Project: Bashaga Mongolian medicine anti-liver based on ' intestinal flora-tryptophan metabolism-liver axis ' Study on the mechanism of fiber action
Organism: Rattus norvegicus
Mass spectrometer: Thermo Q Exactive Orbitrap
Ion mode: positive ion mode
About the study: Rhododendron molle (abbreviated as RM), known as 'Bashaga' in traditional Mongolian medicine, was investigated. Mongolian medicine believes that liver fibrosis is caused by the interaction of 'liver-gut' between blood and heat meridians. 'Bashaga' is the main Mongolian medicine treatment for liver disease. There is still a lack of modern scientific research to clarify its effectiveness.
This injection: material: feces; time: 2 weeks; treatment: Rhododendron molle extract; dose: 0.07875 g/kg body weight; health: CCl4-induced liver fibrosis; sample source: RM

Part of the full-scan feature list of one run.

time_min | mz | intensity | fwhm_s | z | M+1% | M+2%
1.79 | 340.1602 | 2.7e5 | 9 | - | - | -
1.79 | 292.1391 | 2.7e5 | 9 | - | - | -
1.79 | 215.1027 | 2.7e5 | 11 | - | - | -
1.79 | 276.1442 | 2.7e5 | 11 | - | - | -
1.79 | 276.1555 | 2.6e5 | 11 | - | - | -
1.79 | 247.1288 | 2.6e5 | 19 | - | - | -
1.79 | 116.1073 | 2.6e5 | 9 | - | - | -
1.79 | 249.1080 | 2.6e5 | 13 | - | - | -
1.79 | 243.1339 | 2.5e5 | 13 | - | - | -
1.79 | 188.1030 | 2.4e5 | 13 | - | - | -
1.79 | 306.1545 | 2.4e5 | 13 | - | - | -
1.79 | 234.0973 | 2.4e5 | 23 | - | - | -
1.79 | 260.1239 | 2.3e5 | 9 | - | - | -
1.79 | 239.1389 | 2.2e5 | 11 | - | - | -
1.79 | 112.9671 | 2.2e5 | 11 | - | - | -
1.79 | 252.1442 | 2.1e5 | 9 | - | - | -
1.79 | 305.1344 | 2.1e5 | 9 | - | - | -
1.79 | 222.0873 | 2.1e5 | 9 | - | - | -
1.79 | 159.1130 | 2.0e5 | 13 | - | - | -
1.79 | 250.0931 | 1.9e5 | 15 | - | - | -
1.83 | 143.9591 | 1.9e6 | 17 | - | - | -
1.83 | 172.9772 | 1.4e6 | 23 | - | - | -
1.83 | 149.9610 | 4.2e5 | 23 | - | - | -
1.83 | 242.1022 | 3.8e5 | 13 | - | - | -
1.83 | 288.1442 | 3.7e5 | 9 | - | - | -
1.83 | 308.1271 | 2.9e5 | 11 | - | - | -
1.83 | 287.2441 | 2.8e5 | 13 | - | - | -
1.83 | 262.1286 | 2.8e5 | 11 | - | - | -
1.83 | 277.1395 | 2.1e5 | 26 | - | - | -
1.83 | 139.0391 | 2.1e5 | 32 | - | - | -
1.86 | 173.9849 | 1.8e6 | 19 | - | - | -
1.86 | 127.9796 | 1.0e6 | 19 | - | - | -
1.86 | 148.1382 | 8.5e5 | 15 | - | - | -
1.86 | 145.9900 | 5.7e5 | 19 | - | - | -
1.86 | 104.9638 | 5.4e5 | 17 | - | - | -
1.86 | 169.9604 | 2.6e5 | 68 | - | - | -
1.86 | 121.0079 | 2.6e5 | 11 | - | - | -
1.86 | 201.1234 | 2.4e5 | 17 | - | - | -
1.86 | 144.9975 | 2.3e5 | 21 | - | - | -
1.86 | 296.1443 | 1.9e5 | 11 | - | - | -
1.90 | 184.0718 | 1.7e6 | 30 | - | - | -
1.90 | 111.0236 | 5.7e5 | 15 | - | - | -
1.90 | 159.0132 | 2.1e5 | 10 | - | - | -
2.00 | 157.9740 | 2.5e6 | 60 | - | - | -
2.00 | 142.9592 | 2.2e6 | 68 | 1 | 16 | 5
2.00 | 287.8888 | 2.0e6 | 17 | - | - | -
2.00 | 246.8623 | 1.7e6 | 10 | - | - | -
2.00 | 111.9688 | 1.7e6 | 47 | - | - | -
2.00 | 276.8967 | 1.6e6 | 19 | - | - | -
2.00 | 145.9545 | 1.5e6 | 32 | - | - | -
2.00 | 140.9618 | 1.3e6 | 77 | - | - | -
2.00 | 282.8835 | 1.2e6 | 15 | - | - | -
2.00 | 163.9650 | 1.1e6 | 60 | - | - | -
2.00 | 259.8943 | 1.1e6 | 15 | - | - | -
2.00 | 241.8839 | 1.0e6 | 13 | - | - | -
2.00 | 140.9959 | 8.0e5 | 60 | - | - | -
2.00 | 305.8994 | 7.9e5 | 30 | - | - | -
2.00 | 114.9566 | 7.7e5 | 47 | - | - | -
2.00 | 236.8780 | 7.6e5 | 10 | - | - | -
2.00 | 224.9273 | 7.6e5 | 30 | - | - | -
2.00 | 107.9509 | 7.3e5 | 58 | - | - | -
2.00 | 100.9321 | 6.5e5 | 64 | - | - | -
2.00 | 144.9824 | 5.9e5 | 17 | - | - | -
2.00 | 186.9811 | 5.4e5 | 19 | - | - | -
2.00 | 262.8775 | 4.6e5 | 19 | - | - | -
2.00 | 295.8707 | 4.4e5 | 36 | - | - | -
2.00 | 253.8806 | 4.4e5 | 17 | - | - | -
2.00 | 177.9798 | 4.2e5 | 58 | - | - | -
2.00 | 117.9800 | 3.7e5 | 45 | - | - | -
2.00 | 254.8887 | 3.4e5 | 10 | - | - | -
2.00 | 150.9690 | 3.1e5 | 15 | - | - | -
2.00 | 201.9762 | 3.0e5 | 51 | - | - | -
2.00 | 116.9520 | 2.9e5 | 43 | - | - | -
2.00 | 235.8704 | 2.6e5 | 15 | - | - | -
2.00 | 285.8934 | 2.6e5 | 17 | - | - | -
2.00 | 121.9665 | 2.4e5 | 15 | - | - | -
2.00 | 160.9644 | 2.4e5 | 34 | - | - | -
2.00 | 118.9677 | 2.3e5 | 49 | - | - | -
2.00 | 363.7897 | 2.2e5 | 21 | - | - | -
2.00 | 126.9557 | 2.2e5 | 28 | - | - | -
2.00 | 274.9013 | 2.2e5 | 17 | - | - | -
2.00 | 218.8677 | 2.2e5 | 19 | - | - | -
2.00 | 381.8001 | 2.2e5 | 17 | - | - | -
2.00 | 112.9562 | 2.0e5 | 21 | - | - | -
2.00 | 318.7921 | 1.9e5 | 15 | - | - | -
2.00 | 290.9126 | 1.9e5 | 17 | - | - | -
2.04 | 118.9429 | 1.8e6 | 38 | - | - | -
2.04 | 125.9865 | 1.3e6 | 49 | - | - | -
2.04 | 149.9404 | 1.2e6 | 56 | - | - | -
2.04 | 136.9533 | 7.3e5 | 36 | - | - | -
2.04 | 247.9433 | 7.1e5 | 28 | - | - | -
2.04 | 146.9615 | 6.9e5 | 41 | - | - | -
2.04 | 248.9006 | 6.9e5 | 30 | - | - | -
2.04 | 160.9696 | 6.7e5 | 60 | - | - | -
2.04 | 158.9723 | 5.6e5 | 38 | - | - | -
2.04 | 133.9270 | 5.4e5 | 58 | - | - | -
2.04 | 230.8900 | 4.4e5 | 26 | - | - | -
2.04 | 119.9512 | 3.1e5 | 79 | - | - | -
2.04 | 277.8600 | 2.7e5 | 23 | - | - | -
2.04 | 142.9912 | 2.5e5 | 58 | - | - | -
2.04 | 113.9682 | 2.3e5 | 47 | - | - | -
2.04 | 301.1409 | 2.0e5 | 23 | - | - | -
2.04 | 254.8440 | 2.0e5 | 28 | - | - | -
2.04 | 130.9820 | 1.9e5 | 23 | - | - | -
2.07 | 193.9301 | 2.0e5 | 19 | - | - | -
2.15 | 137.9643 | 5.5e5 | 79 | - | - | -
2.15 | 157.9900 | 2.8e5 | 17 | - | - | -
2.15 | 106.9924 | 2.6e5 | 45 | - | - | -
2.15 | 217.9747 | 2.0e5 | 20 | - | - | -
2.15 | 189.0871 | 2.0e5 | 13 | - | - | -
2.18 | 161.0962 | 1.9e5 | 62 | - | - | -
2.22 | 148.0605 | 5.4e5 | 15 | - | - | -
2.22 | 135.9456 | 4.9e5 | 49 | - | - | -
2.22 | 212.1030 | 4.8e5 | 11 | - | - | -
2.22 | 247.9852 | 3.4e5 | 17 | - | - | -
2.22 | 199.0166 | 2.6e5 | 15 | - | - | -
2.29 | 106.0503 | 3.4e5 | 15 | - | - | -
2.29 | 130.0501 | 3.4e5 | 26 | - | - | -
2.29 | 172.1081 | 2.8e5 | 17 | - | - | -
2.36 | 218.0111 | 1.2e6 | 17 | - | - | -
2.36 | 224.1393 | 4.3e5 | 22 | - | - | -
2.36 | 289.0844 | 3.1e5 | 7 | - | - | -
2.40 | 162.9689 | 9.0e5 | 28 | - | - | -
2.40 | 162.0762 | 7.2e5 | 15 | - | - | -
2.40 | 184.0606 | 5.6e5 | 19 | - | - | -
2.40 | 146.9966 | 3.3e5 | 38 | - | - | -
2.40 | 166.0501 | 2.9e5 | 15 | - | - | -
2.40 | 208.1181 | 2.6e5 | 26 | - | - | -
2.40 | 251.0213 | 2.1e5 | 22 | - | - | -
2.43 | 133.0609 | 2.1e6 | 11 | - | - | -
2.43 | 220.1180 | 2.0e6 | 11 | - | - | -
2.43 | 266.1598 | 1.8e6 | 9 | - | - | -
2.43 | 218.1388 | 1.7e6 | 11 | - | - | -
2.43 | 162.1125 | 1.6e6 | 11 | - | - | -
2.43 | 232.9856 | 1.0e6 | 9 | - | - | -
2.43 | 234.1337 | 9.4e5 | 13 | - | - | -
2.43 | 231.1704 | 9.2e5 | 9 | - | - | -
2.43 | 304.1867 | 9.2e5 | 9 | - | - | -
2.43 | 437.2129 | 9.0e5 | 11 | - | - | -
2.43 | 246.1085 | 8.8e5 | 11 | - | - | -
2.43 | 217.1547 | 8.1e5 | 13 | - | - | -
2.43 | 262.1287 | 7.9e5 | 11 | - | - | -
2.43 | 236.1493 | 7.6e5 | 11 | - | - | -
2.43 | 186.1126 | 7.5e5 | 11 | - | - | -
2.43 | 204.0439 | 7.5e5 | 9 | - | - | -
2.43 | 389.1919 | 6.8e5 | 9 | - | - | -
2.43 | 206.1026 | 6.8e5 | 15 | - | - | -
2.43 | 230.1136 | 6.6e5 | 11 | - | - | -
2.43 | 248.1493 | 6.2e5 | 11 | - | - | -
2.43 | 159.1130 | 6.0e5 | 9 | - | - | -
2.43 | 188.0918 | 6.0e5 | 17 | - | - | -
2.43 | 199.1191 | 5.3e5 | 11 | - | - | -
2.43 | 173.0922 | 5.0e5 | 11 | - | - | -
2.43 | 322.1497 | 4.9e5 | 13 | - | - | -
2.43 | 170.0813 | 4.6e5 | 13 | - | - | -
2.43 | 280.1391 | 4.4e5 | 13 | - | - | -
2.43 | 216.1231 | 4.3e5 | 13 | - | - | -
2.43 | 141.9633 | 4.2e5 | 26 | - | - | -
2.43 | 228.0067 | 4.1e5 | 11 | - | - | -
2.43 | 160.0969 | 4.0e5 | 15 | - | - | -
2.43 | 232.1181 | 3.9e5 | 13 | - | - | -
2.43 | 387.1761 | 3.9e5 | 9 | - | - | -
2.43 | 320.1450 | 3.7e5 | 11 | - | - | -
2.43 | 233.1132 | 3.4e5 | 9 | - | - | -
2.43 | 169.9900 | 3.1e5 | 13 | - | - | -
2.43 | 203.1027 | 3.0e5 | 13 | - | - | -
2.43 | 126.0916 | 3.0e5 | 11 | - | - | -
2.43 | 301.1504 | 2.9e5 | 13 | - | - | -
2.43 | 275.1237 | 2.9e5 | 15 | - | - | -
2.43 | 203.1140 | 2.9e5 | 9 | - | - | -
2.43 | 128.0821 | 2.8e5 | 11 | - | - | -
2.43 | 148.0969 | 2.7e5 | 11 | - | - | -
2.43 | 254.1246 | 2.6e5 | 9 | - | - | -
2.43 | 215.1027 | 2.6e5 | 11 | - | - | -
2.43 | 241.9745 | 2.4e5 | 9 | - | - | -
2.43 | 276.1443 | 2.3e5 | 11 | - | - | -
2.43 | 259.1289 | 2.3e5 | 9 | - | - | -
2.43 | 250.1286 | 2.3e5 | 11 | - | - | -
2.43 | 231.0976 | 2.2e5 | 13 | - | - | -
2.43 | 108.9587 | 2.2e5 | 49 | - | - | -
2.43 | 190.0166 | 2.2e5 | 13 | - | - | -
2.43 | 202.1075 | 2.2e5 | 11 | - | - | -
2.43 | 174.0762 | 2.0e5 | 30 | - | - | -
2.43 | 192.1232 | 1.9e5 | 11 | - | - | -
2.47 | 264.1442 | 2.4e6 | 13 | 1 | 12 | -
2.47 | 238.1551 | 2.0e6 | 11 | 1 | 15 | -
2.47 | 189.1235 | 1.3e6 | 9 | - | - | -
2.47 | 146.1177 | 1.2e6 | 11 | - | - | -
2.47 | 154.0864 | 1.1e6 | 9 | - | - | -
2.47 | 146.1540 | 1.0e6 | 9 | - | - | -
2.47 | 144.1020 | 9.7e5 | 11 | - | - | -
2.47 | 123.0556 | 9.4e5 | 11 | - | - | -
2.47 | 219.1341 | 9.1e5 | 9 | - | - | -
2.47 | 174.1126 | 8.9e5 | 15 | - | - | -
2.47 | 258.1085 | 7.3e5 | 9 | - | - | -
2.47 | 288.1441 | 7.1e5 | 9 | - | - | -
2.47 | 204.1232 | 6.7e5 | 13 | - | - | -
2.47 | 152.0707 | 6.7e5 | 11 | - | - | -
2.47 | 137.0592 | 6.3e5 | 9 | - | - | -
2.47 | 201.1235 | 6.0e5 | 11 | - | - | -
2.47 | 195.1130 | 5.6e5 | 11 | - | - | -
2.47 | 154.0500 | 5.5e5 | 9 | - | - | -
2.47 | 245.1495 | 5.4e5 | 11 | - | - | -
2.47 | 222.0874 | 5.1e5 | 9 | - | - | -
2.47 | 157.0973 | 4.6e5 | 9 | - | - | -
2.47 | 276.1555 | 4.5e5 | 11 | - | - | -
2.47 | 128.0708 | 4.0e5 | 13 | - | - | -
2.47 | 285.1446 | 3.9e5 | 11 | - | - | -
2.47 | 336.1653 | 3.8e5 | 15 | - | - | -
2.47 | 306.1546 | 3.7e5 | 11 | - | - | -
2.47 | 204.9908 | 3.4e5 | 11 | - | - | -
2.47 | 176.0918 | 3.3e5 | 13 | - | - | -
2.47 | 185.0922 | 2.7e5 | 15 | - | - | -
2.47 | 156.1021 | 2.7e5 | 23 | - | - | -
2.47 | 261.1447 | 2.6e5 | 9 | - | - | -
2.47 | 245.1131 | 2.3e5 | 19 | - | - | -
2.47 | 305.1343 | 2.3e5 | 13 | - | - | -
2.47 | 142.0863 | 2.0e5 | 15 | - | - | -
2.47 | 156.0769 | 2.0e5 | 15 | - | - | -
2.51 | 184.9646 | 2.0e6 | 11 | - | - | -
2.51 | 225.9910 | 1.7e6 | 8 | - | - | -
2.51 | 230.9700 | 1.6e6 | 8 | - | - | -
2.51 | 202.9751 | 1.3e6 | 8 | - | - | -
2.51 | 207.9805 | 5.5e5 | 11 | - | - | -
2.51 | 253.9859 | 3.8e5 | 8 | - | - | -
2.51 | 187.0027 | 3.2e5 | 13 | - | - | -
2.51 | 241.1295 | 3.1e5 | 8 | - | - | -
2.51 | 263.1602 | 3.0e5 | 11 | - | - | -
2.51 | 229.9622 | 2.9e5 | 8 | - | - | -
2.51 | 191.0244 | 2.6e5 | 11 | - | - | -
2.51 | 312.8839 | 2.5e5 | 13 | - | - | -
2.51 | 168.9922 | 2.2e5 | 8 | - | - | -
2.54 | 154.0612 | 1.3e6 | 8 | - | - | -
2.54 | 336.1553 | 1.2e6 | 17 | 1 | 17 | -
2.54 | 153.9486 | 4.1e5 | 96 | - | - | -
2.54 | 102.0919 | 3.0e5 | 24 | - | - | -
2.54 | 187.9641 | 2.6e5 | 47 | - | - | -
2.54 | 161.9733 | 2.5e5 | 75 | - | - | -
2.54 | 139.9822 | 2.5e5 | 32 | - | - | -
2.54 | 151.0184 | 2.4e5 | 47 | - | - | -
2.54 | 178.9599 | 2.2e5 | 53 | - | - | -
2.54 | 151.0354 | 2.0e5 | 17 | - | - | -
2.58 | 120.0239 | 1.3e6 | 66 | - | - | -
2.58 | 104.0533 | 1.2e6 | 10 | - | - | -
2.58 | 140.9514 | 1.1e6 | 77 | - | - | -
2.58 | 126.9722 | 1.0e6 | 76 | - | - | -
2.58 | 168.1133 | 9.7e5 | 10 | - | - | -
2.58 | 176.9594 | 8.4e5 | 56 | - | - | -
2.58 | 277.1393 | 7.3e5 | 25 | - | - | -
2.58 | 244.9855 | 6.5e5 | 8 | - | - | -
2.58 | 141.9532 | 5.6e5 | 51 | - | - | -
2.58 | 158.9490 | 5.5e5 | 24 | - | - | -
2.58 | 186.9564 | 5.1e5 | 34 | - | - | -
2.58 | 176.9720 | 4.9e5 | 45 | - | - | -
2.58 | 199.9755 | 3.7e5 | 15 | - | - | -
2.58 | 183.9889 | 3.4e5 | 24 | - | - | -
2.58 | 249.1446 | 3.1e5 | 13 | - | - | -
2.58 | 145.0608 | 3.0e5 | 10 | - | - | -
2.58 | 109.0765 | 2.7e5 | 10 | - | - | -
2.58 | 281.8756 | 2.2e5 | 45 | - | - | -
2.58 | 113.9599 | 2.0e5 | 21 | - | - | -
2.58 | 249.9830 | 2.0e5 | 6 | - | - | -
2.58 | 174.9535 | 1.9e5 | 26 | - | - | -
2.61 | 121.0400 | 1.2e6 | 13 | - | - | -
2.61 | 127.0505 | 3.3e5 | 13 | - | - | -
2.61 | 177.0872 | 2.1e5 | 10 | - | - | -
2.68 | 274.1034 | 9.7e5 | 19 | - | - | -
2.68 | 118.1230 | 5.7e5 | 8 | - | - | -
2.68 | 145.1336 | 4.7e5 | 15 | - | - | -
2.72 | 171.1493 | 1.8e6 | 15 | - | - | -
2.72 | 703.2760 | 3.2e5 | 8 | - | - | -
2.72 | 280.1753 | 2.5e5 | 27 | - | - | -
2.72 | 128.1073 | 2.2e5 | 28 | - | - | -
2.75 | 143.1180 | 2.5e6 | 6 | - | - | -
2.75 | 230.1388 | 2.4e6 | 8 | - | - | -
2.75 | 220.1004 | 2.4e6 | 6 | - | - | -
2.75 | 200.1031 | 2.3e6 | 8 | - | - | -
2.75 | 170.0813 | 2.3e6 | 15 | - | - | -
2.75 | 168.0657 | 2.1e6 | 11 | - | - | -
2.75 | 250.1551 | 2.0e6 | 8 | - | - | -
2.75 | 234.1337 | 2.0e6 | 11 | - | - | -
2.75 | 146.1177 | 1.9e6 | 8 | - | - | -
2.75 | 188.0919 | 1.9e6 | 11 | - | - | -
2.75 | 247.1290 | 1.8e6 | 15 | - | - | -
2.75 | 130.0501 | 1.7e6 | 11 | - | - | -
2.75 | 223.1079 | 1.5e6 | 8 | - | - | -
2.75 | 297.1446 | 1.4e6 | 13 | - | - | -
2.75 | 244.1182 | 1.3e6 | 10 | - | - | -
2.75 | 187.1079 | 1.3e6 | 11 | - | - | -
2.75 | 144.1021 | 1.2e6 | 11 | - | - | -
2.75 | 304.1504 | 1.2e6 | 11 | - | - | -
2.75 | 231.1341 | 1.2e6 | 11 | - | - | -
2.75 | 243.1340 | 1.2e6 | 23 | - | - | -
2.75 | 188.1283 | 1.1e6 | 19 | - | - | -
2.75 | 162.0762 | 1.1e6 | 8 | - | - | -
2.75 | 174.0763 | 1.1e6 | 8 | - | - | -
2.75 | 273.1446 | 1.1e6 | 13 | - | - | -
2.75 | 224.0917 | 1.1e6 | 8 | - | - | -
2.75 | 286.1287 | 1.1e6 | 10 | - | - | -
2.75 | 203.1393 | 1.0e6 | 13 | - | - | -
2.75 | 217.1184 | 1.0e6 | 13 | - | - | -
2.75 | 289.1395 | 1.0e6 | 13 | - | - | -
2.75 | 152.0708 | 9.8e5 | 15 | - | - | -
2.75 | 190.1076 | 9.5e5 | 11 | - | - | -
2.75 | 218.0847 | 9.3e5 | 8 | - | - | -
2.75 | 186.1126 | 9.2e5 | 11 | - | - | -
2.75 | 174.1127 | 8.9e5 | 13 | - | - | -
2.75 | 291.1550 | 8.9e5 | 15 | - | - | -
2.75 | 200.1282 | 8.7e5 | 13 | - | - | -
2.75 | 163.0615 | 8.5e5 | 6 | - | - | -
2.75 | 114.0554 | 8.4e5 | 8 | - | - | -
2.75 | 120.0659 | 8.0e5 | 8 | - | - | -
2.75 | 278.1248 | 8.0e5 | 6 | - | - | -
2.75 | 102.1282 | 7.9e5 | 8 | - | - | -
2.75 | 154.0249 | 7.6e5 | 8 | - | - | -
2.75 | 202.1187 | 7.3e5 | 13 | - | - | -
2.75 | 266.0884 | 7.0e5 | 8 | - | - | -
2.75 | 156.0769 | 7.0e5 | 17 | - | - | -
2.75 | 186.1238 | 6.9e5 | 8 | - | - | -
2.75 | 140.1071 | 6.8e5 | 8 | - | - | -
2.75 | 250.1649 | 6.6e5 | 8 | - | - | -
2.75 | 234.0980 | 6.4e5 | 11 | - | - | -
2.75 | 138.0430 | 6.3e5 | 8 | - | - | -
2.75 | 245.1133 | 6.1e5 | 8 | - | - | -
2.75 | 303.1189 | 6.0e5 | 8 | - | - | -
2.75 | 214.1439 | 5.7e5 | 13 | - | - | -
2.75 | 128.0708 | 5.7e5 | 23 | - | - | -
2.75 | 303.1551 | 5.7e5 | 10 | - | - | -
2.75 | 268.1544 | 5.6e5 | 10 | - | - | -
2.75 | 254.1135 | 5.6e5 | 15 | - | - | -
2.75 | 142.0613 | 5.5e5 | 8 | - | - | -
2.75 | 158.1177 | 5.3e5 | 11 | - | - | -
2.75 | 123.0556 | 5.2e5 | 15 | - | - | -
2.75 | 226.0711 | 4.7e5 | 10 | - | - | -
2.75 | 316.1504 | 4.7e5 | 10 | - | - | -
2.75 | 175.1193 | 4.5e5 | 6 | - | - | -
2.75 | 185.1287 | 4.4e5 | 21 | - | - | -
2.75 | 218.1025 | 4.1e5 | 23 | - | - | -
2.75 | 222.0875 | 3.8e5 | 11 | - | - | -
2.75 | 305.1344 | 3.8e5 | 17 | - | - | -
2.75 | 275.1237 | 3.8e5 | 10 | - | - | -
2.75 | 169.1338 | 3.7e5 | 10 | - | - | -
2.75 | 278.1135 | 3.6e5 | 17 | - | - | -
2.75 | 150.0553 | 3.6e5 | 30 | - | - | -
2.75 | 276.1558 | 3.5e5 | 11 | - | - | -
2.75 | 228.0979 | 3.3e5 | 6 | - | - | -
2.75 | 155.1180 | 3.0e5 | 8 | - | - | -
2.75 | 228.0867 | 2.9e5 | 30 | - | - | -
2.75 | 361.1715 | 2.6e5 | 8 | - | - | -
2.79 | 227.1391 | 2.0e6 | 15 | - | - | -
2.79 | 272.1242 | 2.0e6 | 8 | - | - | -
2.79 | 138.0551 | 1.7e6 | 13 | - | - | -
2.79 | 202.1439 | 1.6e6 | 10 | - | - | -
2.79 | 172.1082 | 1.6e6 | 10 | - | - | -
2.79 | 267.1341 | 1.4e6 | 21 | - | - | -
2.79 | 244.1292 | 1.4e6 | 13 | - | - | -
2.79 | 213.1235 | 1.3e6 | 13 | - | - | -
2.79 | 245.1497 | 1.3e6 | 17 | - | - | -
2.79 | 248.1493 | 1.3e6 | 17 | - | - | -
2.79 | 329.1708 | 1.2e6 | 10 | - | - | -
2.79 | 260.1970 | 1.2e6 | 10 | - | - | -
2.79 | 257.1496 | 1.1e6 | 10 | - | - | -
2.79 | 212.1031 | 1.1e6 | 13 | - | - | -
2.79 | 259.1290 | 1.0e6 | 13 | - | - | -
2.79 | 171.1129 | 9.7e5 | 13 | - | - | -
2.79 | 283.1291 | 9.6e5 | 17 | - | - | -
2.79 | 342.1660 | 9.6e5 | 10 | - | - | -
2.79 | 195.1130 | 9.5e5 | 17 | - | - | -
2.79 | 215.1028 | 9.2e5 | 8 | - | - | -
2.79 | 268.0928 | 9.0e5 | 8 | - | - | -
2.79 | 198.0764 | 8.4e5 | 15 | - | - | -
2.79 | 199.1079 | 8.4e5 | 13 | - | - | -
2.79 | 288.1556 | 8.1e5 | 13 | - | - | -
2.79 | 300.1447 | 8.0e5 | 10 | - | - | -
2.79 | 116.0710 | 7.9e5 | 34 | - | - | -
2.79 | 282.1336 | 7.8e5 | 10 | - | - | -
2.79 | 240.0867 | 7.6e5 | 10 | - | - | -
2.79 | 371.1814 | 7.6e5 | 10 | - | - | -
2.79 | 142.0977 | 7.5e5 | 8 | - | - | -
2.79 | 275.1601 | 7.3e5 | 10 | - | - | -
2.79 | 227.1027 | 7.2e5 | 17 | - | - | -
2.79 | 287.1240 | 7.1e5 | 10 | - | - | -
2.79 | 126.0553 | 7.1e5 | 15 | - | - | -
2.79 | 314.1710 | 6.7e5 | 15 | - | - | -
2.79 | 201.1235 | 6.6e5 | 10 | - | - | -
2.79 | 245.1606 | 6.5e5 | 8 | - | - | -
2.79 | 302.1347 | 6.1e5 | 13 | - | - | -
2.79 | 181.0973 | 6.1e5 | 17 | - | - | -
2.79 | 237.1235 | 6.1e5 | 32 | - | - | -
2.79 | 247.1653 | 6.0e5 | 8 | - | - | -
2.79 | 226.1188 | 6.0e5 | 21 | - | - | -
2.79 | 265.1182 | 5.9e5 | 13 | - | - | -
2.79 | 271.1403 | 5.8e5 | 10 | - | - | -
2.79 | 268.1040 | 5.7e5 | 8 | - | - | -
2.79 | 317.1708 | 5.7e5 | 10 | - | - | -
2.79 | 175.1080 | 5.6e5 | 13 | - | - | -
2.79 | 315.1551 | 5.5e5 | 15 | - | - | -
2.79 | 268.1295 | 5.4e5 | 15 | - | - | -
2.79 | 269.1609 | 5.3e5 | 8 | - | - | -
2.79 | 243.1703 | 5.3e5 | 13 | - | - | -
